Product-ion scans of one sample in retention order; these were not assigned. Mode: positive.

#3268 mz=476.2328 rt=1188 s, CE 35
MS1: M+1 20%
146.954 6
165.027 8
183.056 100
325.255 2
344.942 35
440.727 2
467.347 1

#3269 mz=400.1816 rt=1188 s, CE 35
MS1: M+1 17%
129.008 3
132.042 22
133.073 11
137.081 12
137.998 6
175.135 1
215.018 1
268.944 48
270.002 100
328.891 2
359.916 1

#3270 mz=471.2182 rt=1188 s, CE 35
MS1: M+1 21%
136.939 20
268.994 100
432.123 5
462.618 2

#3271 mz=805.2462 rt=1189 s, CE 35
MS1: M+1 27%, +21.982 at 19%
359.124 100
405.197 49
406.224 60
481.132 71
612.393 42
673.144 40

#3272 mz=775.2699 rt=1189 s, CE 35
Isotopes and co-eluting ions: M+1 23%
268.837 100
405.426 11
506.973 11
521.473 8
593.135 9
624.364 6
667.281 6
711.871 10
732.142 18
744.922 17
752.346 39
756.164 8
757.132 4
758.513 40

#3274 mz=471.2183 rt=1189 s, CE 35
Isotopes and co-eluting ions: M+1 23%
268.963 100
309.089 1
329.930 2
337.252 2
339.212 5
424.864 5
430.238 8
432.328 22
446.175 1
453.489 9
454.357 1
462.288 5
464.658 12

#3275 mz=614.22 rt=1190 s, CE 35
210.054 22
269.928 93
354.174 7
361.107 27
417.063 32
440.650 29
450.308 11
481.891 26
486.371 13
511.274 34
557.388 100
565.127 8
567.609 34
596.298 20

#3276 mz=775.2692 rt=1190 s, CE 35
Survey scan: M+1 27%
268.836 100
344.668 12
422.864 8
444.179 21
459.305 15
489.200 21
507.325 34
547.448 38
593.002 13
624.129 12
644.046 8
659.093 17
711.990 26
757.220 22

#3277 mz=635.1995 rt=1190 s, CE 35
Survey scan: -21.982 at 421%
352.338 2
367.199 100
367.813 1
504.173 2
578.024 1
589.229 2

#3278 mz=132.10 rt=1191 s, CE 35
85.896 100

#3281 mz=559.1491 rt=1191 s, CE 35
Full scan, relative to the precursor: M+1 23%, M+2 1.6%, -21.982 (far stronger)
158.930 4
291.056 100
292.157 31
542.000 2

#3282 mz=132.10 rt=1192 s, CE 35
85.916 100

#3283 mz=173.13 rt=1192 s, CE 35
86.047 3
98.991 3
128.096 5
131.924 100
137.132 6
144.185 3
144.978 13
150.055 8

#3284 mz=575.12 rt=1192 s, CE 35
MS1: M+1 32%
174.931 5
291.301 6
306.132 62
307.125 100
316.037 1
405.173 2
442.113 2
456.162 3
456.988 1
476.396 3
520.341 4

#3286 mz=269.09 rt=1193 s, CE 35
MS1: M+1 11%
136.916 100

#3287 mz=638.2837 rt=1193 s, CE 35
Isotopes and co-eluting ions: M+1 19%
183.092 48
325.715 2
331.133 3
344.798 100
368.166 1
370.300 1
456.066 1
473.060 2
501.963 2
506.408 15
507.046 50
546.861 2
602.121 4
627.896 2

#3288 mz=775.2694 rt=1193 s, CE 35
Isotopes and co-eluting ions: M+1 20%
268.952 54
439.416 26
459.292 30
478.494 47
549.393 99
612.110 29
640.097 14
642.739 58
712.033 100
738.922 18

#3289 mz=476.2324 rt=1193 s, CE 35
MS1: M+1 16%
147.105 4
165.016 10
165.872 3
182.967 100
184.075 46
227.198 1
261.178 2
344.798 18
345.850 37
359.409 2
406.874 3
459.232 3
468.449 5
470.959 1

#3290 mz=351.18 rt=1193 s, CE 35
131.859 7
132.884 1
173.108 1
220.063 100
233.060 4
251.192 1
261.189 5
279.176 2
288.300 2
300.813 2
313.331 1
333.131 7

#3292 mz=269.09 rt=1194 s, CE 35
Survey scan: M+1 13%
137.002 100

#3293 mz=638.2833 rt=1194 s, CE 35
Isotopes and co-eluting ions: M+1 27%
183.058 60
290.787 5
292.245 4
294.897 2
325.144 4
340.216 2
344.818 100
370.357 4
456.508 4
506.913 62
511.355 2
598.405 4
601.450 3
620.381 3

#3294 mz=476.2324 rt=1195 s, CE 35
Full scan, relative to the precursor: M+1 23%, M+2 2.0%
147.001 6
148.093 1
164.905 11
165.953 2
182.970 100
184.043 52
276.819 1
344.810 25
345.787 16
391.784 1
433.723 2
467.885 2
468.957 1

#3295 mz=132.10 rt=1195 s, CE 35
85.879 100

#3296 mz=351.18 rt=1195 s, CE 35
220.062 100
232.956 4
235.211 3
254.988 2
278.807 2
296.803 1
305.143 2
315.310 1
333.305 3
336.300 2
341.669 3

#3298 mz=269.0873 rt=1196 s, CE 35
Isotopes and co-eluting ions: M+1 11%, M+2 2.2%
137.004 100

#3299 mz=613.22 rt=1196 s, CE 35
268.961 100
478.915 11
480.997 12
482.089 6
484.245 31
555.453 8
568.423 8
577.455 5
594.448 18
595.304 22
596.635 21
597.857 18
602.284 10
610.954 9

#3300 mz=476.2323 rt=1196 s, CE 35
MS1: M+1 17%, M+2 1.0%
147.855 2
164.998 8
166.129 5
182.936 100
184.056 53
345.056 18
345.981 32
380.271 1
441.014 2
459.373 2
469.310 5

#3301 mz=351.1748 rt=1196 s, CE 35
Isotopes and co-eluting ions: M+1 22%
132.089 12
219.180 2
220.119 100
284.793 3

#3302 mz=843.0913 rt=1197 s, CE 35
427.490 37
494.369 26
498.187 24
499.063 29
573.482 26
671.090 43
676.239 46
702.451 38
705.011 41
722.468 30
746.498 43
749.361 42
751.465 47
825.078 100

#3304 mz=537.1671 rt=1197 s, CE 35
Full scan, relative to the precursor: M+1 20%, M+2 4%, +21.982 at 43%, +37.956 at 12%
173.924 1
268.971 100
400.966 5
405.011 5
501.222 2
508.291 2
517.256 1

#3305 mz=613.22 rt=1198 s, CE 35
563.972 100
594.996 31

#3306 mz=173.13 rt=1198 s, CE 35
59.887 65
86.993 100
110.910 45
116.905 33
127.880 20
144.928 49
154.907 41

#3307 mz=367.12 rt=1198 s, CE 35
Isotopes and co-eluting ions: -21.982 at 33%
155.991 1
205.076 100
217.862 1
271.219 2
343.167 4
358.870 1

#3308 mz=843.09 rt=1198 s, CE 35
652.653 14
712.088 82
744.217 74
825.739 100

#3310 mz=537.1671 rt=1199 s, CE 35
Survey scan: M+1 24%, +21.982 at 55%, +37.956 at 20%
268.944 100
400.932 5
404.883 4
418.223 1
456.185 1

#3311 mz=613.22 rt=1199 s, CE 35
268.970 100
288.951 21
355.366 28
393.307 23
429.395 14
484.300 36
568.408 16
586.142 88
594.217 9
595.143 30

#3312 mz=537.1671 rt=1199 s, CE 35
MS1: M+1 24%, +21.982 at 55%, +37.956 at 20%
246.210 7
268.901 100
270.087 93
276.146 7
365.153 6
404.147 5
406.012 9
407.193 12
409.171 19
423.324 5
462.202 8
483.242 13
502.182 7
529.421 7

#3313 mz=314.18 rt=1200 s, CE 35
132.007 100
146.941 6
170.979 1
197.160 1
198.973 6
244.987 2
249.989 2
267.125 2
268.845 1
272.921 4
283.955 1
285.340 1
296.027 7

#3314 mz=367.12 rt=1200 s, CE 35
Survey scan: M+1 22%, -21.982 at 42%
205.000 100
235.176 1
307.058 2
331.072 1
348.359 3
349.217 2

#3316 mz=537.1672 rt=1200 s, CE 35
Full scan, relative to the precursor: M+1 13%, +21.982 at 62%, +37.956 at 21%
268.950 100
338.021 2
349.042 3
401.027 9
405.073 1
445.810 1
464.393 2
469.112 2
472.973 3
480.163 1
483.349 1
519.167 2
523.937 3
529.013 3

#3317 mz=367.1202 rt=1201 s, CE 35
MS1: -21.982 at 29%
205.018 100
251.122 9
261.198 2
313.120 3
318.011 10

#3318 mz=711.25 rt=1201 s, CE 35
254.846 2
261.915 17
306.167 22
367.232 100
406.885 21
443.032 15
564.013 9
596.408 12
665.414 17

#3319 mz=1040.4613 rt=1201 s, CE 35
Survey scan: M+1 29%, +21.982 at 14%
465.232 4
537.456 4
559.446 4
576.406 6
687.535 7
704.539 10
722.420 11
815.526 4
833.340 3
851.441 19
908.474 6
1005.625 8
1022.642 16
1023.535 100

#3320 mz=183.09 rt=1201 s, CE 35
110.886 2
128.963 12
141.879 6
146.945 46
164.906 100

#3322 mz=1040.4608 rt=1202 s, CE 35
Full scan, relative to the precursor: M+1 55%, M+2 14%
559.407 3
576.612 3
593.349 4
687.006 7
704.452 7
722.525 11
815.521 7
833.642 4
851.536 25
890.524 3
908.553 4
1005.422 7
1022.794 26
1023.616 100

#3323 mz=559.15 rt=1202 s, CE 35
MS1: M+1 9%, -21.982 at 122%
158.897 4
291.120 100
314.367 5
367.115 2
434.058 4
439.992 1
524.985 2

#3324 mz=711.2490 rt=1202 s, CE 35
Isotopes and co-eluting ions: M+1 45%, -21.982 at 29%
367.196 100
450.828 1
482.137 2
503.652 2
577.139 2
580.177 3
662.118 8
663.438 6
664.128 5
675.020 6
676.757 3
693.188 4
695.919 3
701.960 5

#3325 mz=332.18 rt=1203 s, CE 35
114.080 2
132.017 100
170.922 16
199.050 92
201.171 6
209.973 2
242.056 1
242.837 4
286.289 3
288.164 4
314.173 10
322.696 3

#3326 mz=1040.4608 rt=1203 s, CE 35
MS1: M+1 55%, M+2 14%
465.436 6
577.548 5
704.423 5
705.585 7
722.568 10
723.539 10
816.372 7
834.296 5
851.516 9
852.494 17
1006.493 8
1022.549 6
1023.497 45
1024.568 100

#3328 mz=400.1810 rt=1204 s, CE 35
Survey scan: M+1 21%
131.890 100
137.009 17
245.720 3
268.927 26
302.226 5
304.050 8
390.888 17

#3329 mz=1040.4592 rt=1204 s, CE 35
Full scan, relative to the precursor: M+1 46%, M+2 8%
465.344 5
686.977 2
687.699 4
704.467 10
705.421 3
722.536 18
815.443 4
851.533 16
890.389 4
908.564 5
926.403 3
1005.551 10
1022.442 12
1023.513 100

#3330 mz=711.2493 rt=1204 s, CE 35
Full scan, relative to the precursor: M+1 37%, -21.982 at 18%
367.239 100
387.089 1
401.318 2
423.214 2
510.851 4
529.106 2
564.148 3
577.223 2
580.024 5
611.215 3
613.316 2
692.739 1
693.596 1

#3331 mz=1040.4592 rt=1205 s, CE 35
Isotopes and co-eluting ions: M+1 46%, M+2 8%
465.280 8
559.269 6
704.418 12
705.457 8
722.487 17
723.572 6
851.427 18
852.499 17
908.527 7
1005.590 9
1006.496 8
1022.596 17
1023.500 99
1024.471 100

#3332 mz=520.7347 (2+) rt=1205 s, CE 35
189.968 12
337.166 26
416.709 15
430.236 11
465.260 31
503.491 30
512.209 50
576.464 34
593.291 21
704.422 28
722.556 32
851.526 100
852.646 14
908.424 31

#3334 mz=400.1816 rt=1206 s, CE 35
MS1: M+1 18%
131.963 100
133.128 4
201.005 5
210.079 4
249.184 10
268.033 9
269.016 54
285.119 12
287.093 9
301.782 6
308.357 15
353.837 5
359.234 13
391.181 24

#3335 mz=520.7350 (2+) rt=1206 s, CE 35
337.199 19
407.815 14
408.420 14
416.953 18
426.322 19
465.250 36
503.455 32
511.809 59
576.367 43
593.516 18
704.411 38
722.406 35
851.503 100
908.412 34

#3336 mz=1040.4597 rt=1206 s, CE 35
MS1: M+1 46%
559.169 4
576.568 4
688.353 6
704.366 12
705.452 9
722.847 13
798.464 9
816.562 8
851.727 13
852.502 9
909.599 12
1006.495 7
1023.563 43
1024.496 100

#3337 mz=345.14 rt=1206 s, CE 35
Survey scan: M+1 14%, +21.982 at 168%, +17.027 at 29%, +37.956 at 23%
128.985 10
146.964 9
162.969 12
165.176 2
182.996 100
193.013 1
213.251 14
214.065 12
227.239 9
264.918 2
273.278 2
325.373 3
326.008 2
327.116 7

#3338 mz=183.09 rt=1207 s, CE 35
68.905 1
128.948 13
141.931 5
146.894 50
164.960 100

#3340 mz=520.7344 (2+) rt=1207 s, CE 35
337.216 27
408.402 18
416.759 29
426.320 19
465.170 36
503.047 38
511.828 56
576.348 50
593.253 21
704.419 39
722.377 49
851.408 100
852.466 19
908.441 51

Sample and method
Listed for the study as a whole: food metagenome, blank sample
Instrument: LTQ-FT (Thermo Fisher Scientific)
Run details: organism: food metagenome; food: Pork hum
Title: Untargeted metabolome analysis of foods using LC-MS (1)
